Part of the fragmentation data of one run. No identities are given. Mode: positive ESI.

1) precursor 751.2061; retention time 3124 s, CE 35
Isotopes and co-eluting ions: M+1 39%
LARGE, > 25 %: m/z 271.0820; 272.0582; 519.1273; 520.1209
MEDIUM, 5–25 %: m/z 433.0452; 434.1942; 504.2346
SMALL, ≤ 5 %: m/z 475.0778; 476.2164; 503.1841; 666.1419; 734.2224

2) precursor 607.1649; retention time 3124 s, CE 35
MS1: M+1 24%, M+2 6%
LARGE, > 25 %: m/z 271.0588; 272.0396; 475.2644; 476.1355
SMALL, ≤ 5 %: m/z 404.2498; 458.2676

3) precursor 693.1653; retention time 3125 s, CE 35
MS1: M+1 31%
LARGE, > 25 %: m/z 271.0467; 519.0668
MEDIUM, 5–25 %: m/z 607.0551; 675.1392
SMALL, ≤ 5 %: m/z 313.1634; 433.1450; 445.1790; 475.2356

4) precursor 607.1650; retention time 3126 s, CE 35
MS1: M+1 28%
LARGE, > 25 %: m/z 271.0790; 272.1142; 476.1531
MEDIUM, 5–25 %: m/z 475.1411
SMALL, ≤ 5 %: m/z 403.0878; 404.0593; 457.9029

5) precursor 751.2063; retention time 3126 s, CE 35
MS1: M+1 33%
LARGE, > 25 %: m/z 271.0374; 272.0607; 519.0888; 520.1101; 521.1099
MEDIUM, 5–25 %: m/z 273.1437; 435.1226
SMALL, ≤ 5 %: m/z 433.0324; 434.0565; 477.1104; 503.2480; 504.3964; 505.3105; 667.0992; 735.0350

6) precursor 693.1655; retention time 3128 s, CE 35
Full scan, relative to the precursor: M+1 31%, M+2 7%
LARGE, > 25 %: m/z 271.1022; 519.1069
MEDIUM, 5–25 %: m/z 272.1688; 520.1482; 607.0832
SMALL, ≤ 5 %: m/z 433.1022; 445.1821; 475.0939; 501.1339; 608.1365; 649.1288; 675.0975

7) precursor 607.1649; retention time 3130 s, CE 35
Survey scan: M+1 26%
LARGE, > 25 %: m/z 271.0713; 272.0987; 273.1149; 476.2581; 477.1271
MEDIUM, 5–25 %: m/z 475.1568
SMALL, ≤ 5 %: m/z 405.1869; 459.2626

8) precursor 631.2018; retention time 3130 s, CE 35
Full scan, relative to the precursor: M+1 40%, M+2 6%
LARGE, > 25 %: m/z 587.3856; 613.2872
MEDIUM, 5–25 %: m/z 291.3019; 323.1005; 365.0975; 431.1501; 439.3608; 449.3029; 535.0967; 545.7131; 571.2608; 622.0300
SMALL, ≤ 5 %: m/z 257.2276; 301.1190; 348.4174; 363.1804; 507.0880; 527.2927; 553.0546; 555.2184; 584.4411; 588.3571; 592.4745; 594.9614; 595.6181; 599.3555; 606.0182; 614.5641

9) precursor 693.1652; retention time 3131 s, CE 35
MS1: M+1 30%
LARGE, > 25 %: m/z 271.0271; 519.0969
MEDIUM, 5–25 %: m/z 272.0545; 607.0727
SMALL, ≤ 5 %: m/z 433.0575; 445.1428; 475.1520; 501.1773; 520.2164; 649.0259; 675.1115

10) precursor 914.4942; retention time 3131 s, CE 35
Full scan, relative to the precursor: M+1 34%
LARGE, > 25 %: m/z 434.9709; 665.7972; 671.2609; 860.1650; 877.6440
MEDIUM, 5–25 %: m/z 328.1942; 401.4248; 423.1861; 426.2726; 521.1974; 540.3826; 583.4050; 632.4583; 666.5222; 705.4365; 708.0260; 737.0874; 752.4169; 762.2208; 869.2769; 870.0766; 871.4939; 882.3555; 895.9876; 897.3179
SMALL, ≤ 5 %: m/z 878.5367

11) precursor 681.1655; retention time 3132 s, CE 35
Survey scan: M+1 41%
LARGE, > 25 %: m/z 301.1179; 549.0540
MEDIUM, 5–25 %: m/z 286.1513; 594.9824
SMALL, ≤ 5 %: m/z 258.1308; 463.1830; 505.2017; 663.1701

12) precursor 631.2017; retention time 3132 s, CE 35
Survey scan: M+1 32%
LARGE, > 25 %: m/z 365.2611; 587.0091; 587.7646; 595.1607; 613.2296
MEDIUM, 5–25 %: m/z 231.1335; 243.1679; 255.0933; 283.0952; 285.0959; 289.2847; 301.3307; 323.3711; 383.3519; 480.0704; 501.2212; 509.2664; 545.5467; 553.1857; 570.5927; 571.2917; 573.6161; 583.4013; 585.1424; 596.4196; 599.4305; 601.5103; 603.4979

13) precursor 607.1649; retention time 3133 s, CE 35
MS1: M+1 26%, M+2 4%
LARGE, > 25 %: m/z 271.0656; 272.1591; 273.1763; 476.1528; 477.1896
MEDIUM, 5–25 %: m/z 475.0957
SMALL, ≤ 5 %: m/z 405.1824; 447.3832; 591.2655

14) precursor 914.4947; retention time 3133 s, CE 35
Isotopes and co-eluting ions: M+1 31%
LARGE, > 25 %: m/z 665.9089; 870.1309; 896.2809
MEDIUM, 5–25 %: m/z 417.1022; 434.0093; 435.2142; 436.0573; 485.3976; 603.1022; 603.8237; 646.6972; 649.3013; 656.3237; 690.6412; 716.2246; 732.0924; 738.1092; 752.3669; 759.1826; 787.1866; 795.8979; 824.3793; 826.9489; 828.3357; 833.8111; 851.7880; 869.4976; 870.7992

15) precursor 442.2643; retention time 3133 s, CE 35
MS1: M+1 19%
LARGE, > 25 %: m/z 258.7180; 262.7121; 293.0040; 294.9564; 424.2233
MEDIUM, 5–25 %: m/z 162.9565; 165.8856; 174.1791; 176.8419; 209.1470; 235.2463; 241.0938; 276.9798; 279.2632; 301.0727; 303.3255; 310.2170; 335.1509; 379.3724; 384.2340; 396.2962; 397.9313; 419.2977; 424.8850
SMALL, ≤ 5 %: m/z 182.1081; 269.2133; 368.1398; 383.1177

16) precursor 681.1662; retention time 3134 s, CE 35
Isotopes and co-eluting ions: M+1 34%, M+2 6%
LARGE, > 25 %: m/z 301.1053; 549.0811
MEDIUM, 5–25 %: m/z 286.1732; 594.9768
SMALL, ≤ 5 %: m/z 258.0793; 463.0818; 505.2330; 663.1727

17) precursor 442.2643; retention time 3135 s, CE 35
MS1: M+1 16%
LARGE, > 25 %: m/z 258.8485; 262.7740; 292.7653; 295.0231; 424.4295
MEDIUM, 5–25 %: m/z 258.1935; 294.1079; 309.7826; 423.3801
SMALL, ≤ 5 %: m/z 132.9767; 145.0595; 162.9057; 165.1081; 174.9135; 222.9863; 240.7696; 308.2136; 386.8482; 388.4102; 406.4378; 407.4433

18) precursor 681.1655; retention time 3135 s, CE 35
LARGE, > 25 %: m/z 301.0516; 549.1036
MEDIUM, 5–25 %: m/z 286.0445; 595.0560
SMALL, ≤ 5 %: m/z 258.0607; 463.1218; 505.1510; 662.5495; 663.1811

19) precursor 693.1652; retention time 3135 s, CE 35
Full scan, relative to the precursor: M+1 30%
LARGE, > 25 %: m/z 271.1464; 272.0914; 315.0912; 563.0849
MEDIUM, 5–25 %: m/z 273.0684; 299.1666; 477.0918; 519.1613; 520.1434; 521.1902; 609.1227; 677.2686
SMALL, ≤ 5 %: m/z 300.1453; 447.2019; 607.4414; 608.3456; 651.1017; 676.5407

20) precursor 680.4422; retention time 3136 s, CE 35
LARGE, > 25 %: m/z 648.1781; 662.3686; 663.3414
MEDIUM, 5–25 %: m/z 221.2652; 265.1407; 272.1497; 278.9579; 301.2134; 309.1039; 322.9490; 353.0659; 410.9600; 454.6658; 498.6875; 517.2316; 557.1503; 561.2189; 600.7344; 627.1365; 634.3980; 644.0090
SMALL, ≤ 5 %: m/z 273.2091; 388.8545; 424.9606; 433.4932; 586.8860; 609.5111; 630.4377

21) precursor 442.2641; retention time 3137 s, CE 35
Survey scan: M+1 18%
LARGE, > 25 %: m/z 258.9405; 262.7199; 292.7990; 294.9436
MEDIUM, 5–25 %: m/z 126.9535; 131.0746; 144.9377; 163.0746; 240.9805; 248.9655; 258.2249; 293.7474; 309.9796; 334.7414; 365.3990; 407.1737; 425.2567; 427.0990
SMALL, ≤ 5 %: m/z 156.1223; 222.8623; 253.3119; 267.2499; 270.9787; 319.0690; 345.3628; 347.0119; 379.1129; 406.1933

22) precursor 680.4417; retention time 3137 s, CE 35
LARGE, > 25 %: m/z 322.9666; 648.3003; 662.0705; 663.2003
MEDIUM, 5–25 %: m/z 221.1763; 265.0777; 271.0658; 272.2609; 279.0967; 301.3352; 309.0941; 366.7997; 403.9138; 410.9393; 454.9834; 456.3215; 473.3726; 476.1724; 490.4868; 499.1046; 517.0013; 518.1475; 561.2217; 619.0172; 626.7195; 634.1959; 644.3253; 647.5981

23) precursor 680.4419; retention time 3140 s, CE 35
LARGE, > 25 %: m/z 662.0410; 663.2080
MEDIUM, 5–25 %: m/z 265.1285; 270.9796; 278.8731; 301.2158; 309.0494; 322.7376; 366.9470; 410.8947; 455.0668; 476.1495; 499.0964; 515.4372; 517.2497; 523.2574; 556.8386; 561.3064; 636.1981; 647.7252; 648.4725
SMALL, ≤ 5 %: m/z 253.0531; 272.2781; 353.1620; 388.2773; 600.6887; 627.1724; 644.0099

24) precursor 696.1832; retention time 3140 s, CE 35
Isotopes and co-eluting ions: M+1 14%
LARGE, > 25 %: m/z 315.1602; 563.0869
MEDIUM, 5–25 %: m/z 299.0665; 316.1493; 477.0850; 564.1033; 609.0239
SMALL, ≤ 5 %: m/z 271.0422; 272.0884; 300.1181; 447.1285; 478.1677; 519.1317; 610.1578

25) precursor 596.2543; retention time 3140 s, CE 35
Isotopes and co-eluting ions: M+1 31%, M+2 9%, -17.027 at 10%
LARGE, > 25 %: m/z 230.9569; 248.9694; 301.1306; 302.1560; 349.1683; 367.0497; 385.1677; 389.0514; 406.7567; 424.8862
MEDIUM, 5–25 %: m/z 242.8738; 245.2482; 247.0013; 248.2569; 263.1967; 273.0986; 281.2191; 303.0896; 320.8760; 322.7025; 323.3574; 371.0020; 388.4424; 459.9515; 464.2065; 525.1768; 560.8193; 578.3340

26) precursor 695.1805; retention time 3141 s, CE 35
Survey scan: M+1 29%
LARGE, > 25 %: m/z 315.1830; 563.1204
MEDIUM, 5–25 %: m/z 299.1317; 316.1812; 564.1218; 609.0989
SMALL, ≤ 5 %: m/z 271.1057; 300.2010; 477.0934; 519.0919

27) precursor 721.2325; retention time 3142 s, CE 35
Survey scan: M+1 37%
LARGE, > 25 %: m/z 271.0703; 433.0505
MEDIUM, 5–25 %: m/z 272.0909; 434.0713; 559.1666; 560.2427

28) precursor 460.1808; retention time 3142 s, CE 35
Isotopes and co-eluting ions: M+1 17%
LARGE, > 25 %: m/z 195.0694
MEDIUM, 5–25 %: m/z 162.9457; 219.1572; 248.1859; 261.0730; 285.2112; 303.1425; 380.1336; 407.1030; 442.2771
SMALL, ≤ 5 %: m/z 229.1507; 230.1389; 231.0690; 240.1233; 249.0623; 265.9677; 292.2300; 370.2408; 389.0127; 404.4815; 427.8501; 429.3480; 432.5061; 443.2493

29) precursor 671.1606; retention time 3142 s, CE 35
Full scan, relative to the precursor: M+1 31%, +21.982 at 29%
LARGE, > 25 %: m/z 206.9864; 303.0776; 345.1560; 369.1756; 652.6334
MEDIUM, 5–25 %: m/z 411.2611; 465.2567; 495.2874; 509.4836; 533.1808; 579.4198; 635.1791; 653.3494
SMALL, ≤ 5 %: m/z 229.2381; 246.8400; 285.1375; 393.1160; 399.2133; 447.2902; 539.2020; 549.3063; 569.2189; 589.7858; 596.3969; 626.1176; 627.5446; 639.3898; 655.2498

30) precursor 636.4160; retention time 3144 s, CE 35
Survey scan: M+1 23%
LARGE, > 25 %: m/z 279.0155; 322.9637; 341.1439; 367.0017; 381.0117; 385.1471; 425.0130; 618.2441
MEDIUM, 5–25 %: m/z 234.9143; 239.1201; 253.1233; 265.1681; 297.1055; 337.0419; 398.3212; 424.2808; 442.2317; 469.0478; 474.2563; 600.1140
SMALL, ≤ 5 %: m/z 195.0908; 221.0544; 271.1694; 278.2563; 282.9132; 294.9963; 295.9047; 592.0948

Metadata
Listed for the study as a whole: Petroselinum crispum, blank sample
Acquired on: LTQ-FT (Thermo Fisher Scientific)
Sample: tissue: shoot; cultivar: Paramount; organism: Petroselinum crispum; treatment: greenhouse grown
Project: LC-MS analysis of parsley
Repository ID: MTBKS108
